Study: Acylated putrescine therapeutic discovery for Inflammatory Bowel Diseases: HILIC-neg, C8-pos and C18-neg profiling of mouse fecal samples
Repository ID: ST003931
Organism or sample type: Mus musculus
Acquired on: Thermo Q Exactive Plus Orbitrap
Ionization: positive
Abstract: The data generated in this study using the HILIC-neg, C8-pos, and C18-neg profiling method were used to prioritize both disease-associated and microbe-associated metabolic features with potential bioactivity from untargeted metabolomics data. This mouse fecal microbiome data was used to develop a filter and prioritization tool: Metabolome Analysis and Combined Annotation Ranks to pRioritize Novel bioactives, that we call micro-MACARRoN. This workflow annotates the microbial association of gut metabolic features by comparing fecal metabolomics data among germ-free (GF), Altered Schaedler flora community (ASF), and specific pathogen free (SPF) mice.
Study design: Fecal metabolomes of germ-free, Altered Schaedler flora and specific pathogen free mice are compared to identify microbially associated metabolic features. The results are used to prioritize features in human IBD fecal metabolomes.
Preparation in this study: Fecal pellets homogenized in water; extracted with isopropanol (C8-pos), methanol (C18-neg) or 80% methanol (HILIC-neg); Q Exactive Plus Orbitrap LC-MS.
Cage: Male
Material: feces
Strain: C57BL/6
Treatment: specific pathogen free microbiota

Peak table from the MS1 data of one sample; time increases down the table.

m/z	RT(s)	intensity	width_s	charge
516.299	209	6.7e5	5	-
397.256	209	4.1e5	33	-
555.281	209	9.1e5	6	1
577.263	209	4.3e5	5	1
268.188	209	1.0e6	4	1
459.238	209	6.7e5	3	2
410.220	210	6.8e5	5	1
428.210	210	5.4e5	2	1
400.269	211	1.6e6	3	1
458.347	211	4.2e5	3	1
238.177	211	3.7e5	3	-
530.353	211	1.4e6	4	1
538.302	211	1.1e6	3	1
543.280	212	5.9e5	3	1
574.379	213	9.1e5	3	1
470.296	213	4.7e5	6	1
362.217	213	3.8e5	13	-
618.405	213	5.6e5	3	1
442.316	213	4.1e5	5	1
449.154	213	3.7e5	18	1
246.242	214	5.9e5	3	1
386.290	214	6.8e5	3	1
466.236	214	6.5e5	4	1
381.311	214	6.1e5	3	1
633.349	214	5.1e5	7	1
298.199	214	5.1e5	7	1
603.302	214	3.6e5	3	-
514.322	215	3.6e5	4	-
567.287	215	6.9e5	3	2
392.210	215	5.2e5	9	-
495.260	215	3.9e5	3	1
439.290	216	1.7e6	4	1
386.253	216	1.1e6	5	1
461.272	216	1.4e6	4	1
422.256	216	4.0e5	3	1
471.241	216	3.7e5	3	1
413.240	216	3.5e5	4	-
384.274	217	9.1e5	5	1
359.269	217	4.7e5	3	1
509.356	217	4.0e5	2	1
240.196	217	7.8e5	9	1
464.283	217	5.9e5	3	1
401.337	218	5.6e5	4	1
460.244	218	4.1e5	10	1
544.369	218	2.0e6	3	1
510.272	218	4.1e5	3	1
501.305	218	4.0e5	3	1
563.289	218	1.1e6	4	1
243.195	218	8.1e5	3	1
298.178	218	3.6e5	4	-
504.262	218	1.9e6	3	1
378.212	218	6.8e5	3	1
588.395	219	1.6e6	3	1
244.227	219	6.9e5	3	1
675.338	219	5.1e5	3	2
315.253	219	4.2e5	3	-
316.188	219	1.7e6	3	1
355.245	219	1.5e6	4	1
333.263	219	8.4e5	3	1
487.288	219	7.3e5	3	1
383.242	219	5.9e5	3	1
375.227	219	4.8e5	4	1
534.255	219	4.5e5	2	1
450.233	219	4.1e5	2	2
455.261	219	4.0e5	3	-
528.338	219	3.9e5	6	-
632.421	220	8.2e5	3	1
427.267	220	7.8e5	11	-
882.432	220	6.6e5	3	1
251.127	220	3.6e5	3	-
326.232	220	9.4e5	3	1
316.248	220	7.1e5	3	1
676.447	220	4.7e5	3	1
331.002	221	2.1e6	6	1
251.000	221	8.6e5	6	-
298.199	221	1.0e6	3	1
348.274	221	9.1e5	5	-
252.997	221	5.9e5	3	-
531.317	221	4.5e5	3	-
555.317	221	4.0e5	5	1
386.253	221	1.1e6	3	1
359.197	221	3.7e5	3	1
562.304	222	3.9e5	3	-
343.188	222	4.2e5	3	-
529.313	222	9.9e5	8	-
353.229	222	1.5e6	10	1
377.279	222	1.0e6	4	1
386.290	222	6.4e5	3	1
497.332	222	5.2e5	3	1
253.216	223	6.5e5	3	1
382.258	223	4.1e5	3	-
543.288	223	3.7e5	7	-
417.272	223	8.4e5	3	-
242.175	223	5.5e5	9	-
383.267	223	5.4e5	2	-
615.339	223	5.0e5	3	1
573.327	223	4.6e5	4	-
597.328	224	1.9e6	4	1
395.290	224	1.9e6	3	1
585.328	224	1.7e6	3	1
401.277	224	1.6e6	3	1
280.188	224	1.4e6	4	-
519.313	224	1.3e6	4	1
542.284	224	9.4e5	7	-
619.310	224	6.6e5	5	1
428.300	224	1.6e6	3	1
548.325	224	6.4e5	4	1
573.291	224	4.3e5	3	-
602.410	225	1.7e6	3	1
591.317	225	1.5e6	5	1
319.190	225	1.0e6	3	1
558.283	225	8.6e5	3	2
491.311	225	3.8e5	5	-
421.304	225	3.6e5	2	-
359.182	225	5.3e5	3	1
223.063	225	5.2e5	6	-
399.321	225	5.0e5	3	1
339.177	225	4.1e5	3	-
554.341	225	3.7e5	7	-
615.315	225	1.1e6	5	1
646.436	225	1.0e6	3	1
531.330	225	5.7e5	7	-
399.181	225	3.9e5	3	-
690.462	225	7.8e5	3	1
533.325	225	7.5e5	3	1
569.333	226	1.2e6	3	1
553.338	226	1.1e6	7	-
311.185	226	4.1e5	7	-
376.261	226	3.7e5	3	-
414.321	226	9.9e5	3	-
263.125	226	7.4e5	3	1
397.305	226	4.6e5	8	1
422.171	226	4.5e5	3	-
489.279	226	1.3e6	7	-
602.306	226	7.6e5	3	-
624.288	226	4.1e5	3	-
227.200	226	3.8e5	5	-
398.274	226	3.7e5	4	2
510.257	227	1.4e6	5	1
380.225	227	4.7e5	3	1
413.266	227	1.2e6	3	1
424.305	227	1.0e6	7	-
407.279	227	9.2e5	7	1
359.326	227	5.6e5	4	-
309.205	227	5.2e5	20	-
994.522	227	4.9e5	2	1
295.190	227	4.8e5	5	-
533.215	227	4.2e5	3	-
285.205	227	3.9e5	4	-
349.198	227	3.7e5	5	-
242.284	227	3.7e5	2	-
317.172	228	1.4e6	5	1
297.223	228	6.2e5	4	-
429.261	228	5.5e5	7	1
482.329	228	4.8e5	5	-
906.496	228	4.4e5	3	1
243.159	228	4.3e5	6	-
332.289	228	6.2e5	4	-
471.346	228	4.0e5	9	1
253.179	228	5.8e5	7	-
666.332	228	4.5e5	3	2
307.190	229	7.5e5	4	1
527.298	229	4.2e5	10	1
352.284	229	3.9e5	3	-
461.300	229	3.6e5	3	1
342.263	229	2.0e6	3	1
289.179	229	1.7e6	3	1
363.300	229	1.2e6	3	1
430.316	229	1.1e6	3	1
442.316	229	4.3e5	6	-
227.163	229	3.8e5	9	-
306.182	229	3.8e5	3	-
371.257	229	3.6e5	14	-
389.268	229	8.3e5	8	-
329.172	229	6.5e5	3	1
597.364	229	3.9e5	2	1
739.367	229	3.6e5	3	1
616.426	230	2.0e6	3	1
577.355	230	7.9e5	4	1
351.214	230	7.5e5	9	-
564.321	230	6.4e5	4	1
469.294	230	3.5e5	6	-
551.322	230	2.0e6	3	1
300.289	230	1.8e6	7	1
409.294	230	1.0e6	3	1
337.251	230	1.0e6	3	1
493.247	230	4.9e5	3	-
346.258	230	4.0e5	4	-
454.316	230	3.8e5	3	-
817.581	230	1.8e6	3	1
660.452	230	1.4e6	3	1
589.299	230	1.2e6	3	1
704.478	230	7.9e5	3	1
440.336	230	6.3e5	6	1
603.315	230	6.3e5	6	1
489.320	230	4.0e5	11	-
555.309	231	9.2e5	6	1
427.295	231	6.3e5	3	2
383.268	231	4.8e5	3	2
499.264	231	4.8e5	4	-
347.306	231	4.0e5	3	-
548.324	231	3.8e5	3	-
644.358	231	1.1e6	6	1
405.282	231	7.2e5	3	-
365.316	231	5.0e5	3	-
449.308	231	3.6e5	3	-
272.222	231	9.6e5	3	1
254.211	232	1.2e6	3	1
385.342	232	1.2e6	3	1
409.256	232	7.0e5	6	1
332.290	232	5.6e5	3	-
550.340	232	7.8e5	4	1
243.195	232	7.4e5	4	-
563.322	232	6.7e5	7	-
237.185	232	3.8e5	14	-
413.305	232	3.7e5	4	1
453.299	232	3.5e5	10	-
471.309	232	4.6e5	18	-
239.161	233	9.7e5	3	1
327.078	233	9.0e5	5	-
455.315	233	8.8e5	7	-
473.325	233	7.5e5	7	1
579.317	233	7.9e5	6	-
372.347	233	5.8e5	7	1
310.235	233	5.7e5	3	-
256.227	233	1.6e6	4	1
501.319	233	4.1e5	4	1
346.295	233	1.2e6	3	1
301.284	233	4.9e5	3	-
410.289	234	1.2e6	4	1
261.221	234	1.1e6	3	1
526.246	234	3.5e5	3	-
511.303	234	7.6e5	9	1
270.315	234	4.9e5	3	-
530.316	234	3.7e5	7	-
294.206	234	2.0e6	3	1
281.247	234	6.6e5	3	1
425.337	234	4.9e5	3	-
339.250	234	4.5e5	10	-
368.279	234	9.5e5	3	1
356.279	235	4.5e5	4	-
635.397	235	3.7e5	3	1
674.468	235	1.6e6	3	1
718.494	235	1.0e6	3	1
344.279	235	8.3e5	9	1
251.164	235	7.7e5	3	1
830.465	235	3.8e5	2	1
513.354	235	3.6e5	6	-
355.153	235	3.5e5	3	-
256.263	235	4.3e5	9	1
412.290	236	9.4e5	3	2
456.316	236	8.0e5	3	2
390.277	236	6.5e5	3	2
466.352	236	5.7e5	3	1
546.309	236	1.6e6	4	1
421.306	236	4.9e5	4	-
762.520	236	4.3e5	3	1
478.330	236	4.1e5	2	2
434.303	236	8.1e5	3	2
387.193	236	6.7e5	3	1
270.206	236	4.3e5	6	-
382.295	237	2.1e6	3	1
483.308	237	1.7e6	5	1
575.325	237	9.2e5	3	1
313.237	237	6.4e5	16	1
434.882	237	1.6e6	4	1
333.203	237	1.3e6	6	1
702.407	237	1.2e6	3	1
311.221	237	1.1e6	9	1
450.873	237	9.0e5	4	-
445.917	237	5.8e5	4	-
456.864	237	4.7e5	4	-
452.870	237	1.6e6	4	1
403.295	237	1.3e6	5	1
447.914	237	1.1e6	4	1
451.908	237	3.9e5	4	-
443.315	237	3.8e5	11	1
249.182	238	1.8e6	5	1
453.368	238	9.9e5	4	1
415.281	239	2.1e6	5	1
360.180	239	8.8e5	4	1
323.221	239	8.4e5	4	1
439.354	239	8.2e5	7	-
365.136	239	4.3e5	4	1
365.277	239	2.0e6	5	1
406.262	239	6.7e5	3	1
286.237	239	4.2e5	7	-
240.232	239	4.8e5	5	-
361.234	239	3.7e5	3	-
331.267	239	5.4e5	6	-
408.394	240	5.0e5	3	1
968.509	240	3.8e5	3	1
946.528	240	2.0e6	3	1
732.510	240	1.1e6	3	1
367.245	240	1.1e6	6	1
235.169	240	1.5e6	5	1
419.298	240	1.1e6	4	2
525.307	240	5.6e5	3	1
402.230	240	4.5e5	3	1
412.305	240	4.2e5	5	-
390.263	240	3.5e5	4	-
441.311	240	1.2e6	3	2
463.324	240	1.1e6	3	2
397.285	240	8.5e5	4	2
327.253	240	7.7e5	4	1
517.350	240	6.1e5	9	-
776.536	240	5.2e5	3	1
291.195	240	4.8e5	7	-
339.268	240	3.7e5	8	-
221.117	241	1.8e6	4	1
238.143	241	1.0e6	4	1
485.338	241	8.3e5	3	2
392.315	241	8.2e5	6	1
388.342	241	7.7e5	10	1
398.326	241	5.1e5	7	-
507.350	241	4.5e5	4	-
408.256	241	4.2e5	3	-
228.268	241	9.3e5	6	1
352.256	241	5.5e5	4	-
344.315	242	4.8e5	8	-
508.272	242	5.2e5	4	1
409.342	242	4.7e5	3	1
394.295	242	4.0e5	3	-
284.222	242	2.1e6	6	1
391.245	242	1.8e6	5	1
370.295	242	1.4e6	4	1
492.405	242	8.8e5	3	1
313.143	243	8.1e5	3	1
497.360	243	7.1e5	6	1
223.063	243	6.3e5	5	-
242.284	243	5.7e5	6	1
306.204	243	4.7e5	6	1
647.509	244	9.8e5	3	1
490.389	244	9.5e5	3	1
438.319	244	6.6e5	7	-
495.344	244	5.8e5	4	1
455.351	244	5.3e5	5	1
453.368	244	1.7e6	3	1
450.357	244	9.3e5	5	1
598.337	244	7.3e5	3	-
548.325	244	5.1e5	4	1
332.279	244	3.9e5	7	-
507.377	244	3.9e5	3	1
415.320	244	3.8e5	12	1
249.185	245	1.6e6	5	1
315.193	245	9.0e5	4	-
376.305	245	7.0e5	6	1
420.332	245	5.1e5	6	1
259.190	245	1.3e6	5	1
424.342	245	1.2e6	3	1
275.200	245	1.1e6	5	1
321.149	246	3.5e5	5	-
382.280	246	1.5e6	3	2
373.766	246	1.3e6	4	2
404.292	246	9.7e5	3	2
457.367	246	7.5e5	6	1
615.364	246	7.3e5	4	1
536.371	246	6.0e5	3	2
395.779	246	4.2e5	4	-
369.262	246	4.0e5	8	1
660.339	246	3.7e5	3	1
393.261	246	2.1e6	5	1
470.332	246	1.5e6	3	2
448.319	246	1.5e6	3	2
426.306	246	1.3e6	4	2
310.201	246	1.3e6	5	1
492.345	246	1.3e6	3	2
353.268	246	1.2e6	9	1
298.346	246	1.1e6	3	1
514.358	246	1.1e6	4	2
386.326	246	5.9e5	8	-
437.305	246	5.8e5	7	1
790.551	246	5.2e5	3	1
244.227	246	4.8e5	5	-
268.263	246	3.9e5	3	-
308.256	246	3.7e5	3	-
495.308	247	1.2e6	9	1
286.274	247	6.3e5	3	1
414.321	247	6.0e5	3	-
271.190	247	3.6e5	10	-
280.263	247	1.1e6	4	1
396.310	247	6.1e5	4	-
302.269	247	4.7e5	12	-
269.247	247	4.4e5	5	-
284.294	247	7.0e5	9	-
352.321	247	6.8e5	10	-
320.256	247	1.7e6	3	1
324.251	247	6.4e5	4	1
256.227	248	9.0e5	4	1
273.185	248	6.4e5	6	1
267.172	248	2.1e6	5	1
285.242	248	8.2e5	6	1
272.294	249	1.4e6	8	-
390.297	249	8.4e5	7	1
447.308	249	4.4e5	4	-
368.316	250	1.0e6	10	1
372.310	250	4.9e5	5	1
449.153	250	4.5e5	33	-
480.353	251	5.3e5	4	1
235.169	251	7.4e5	5	1
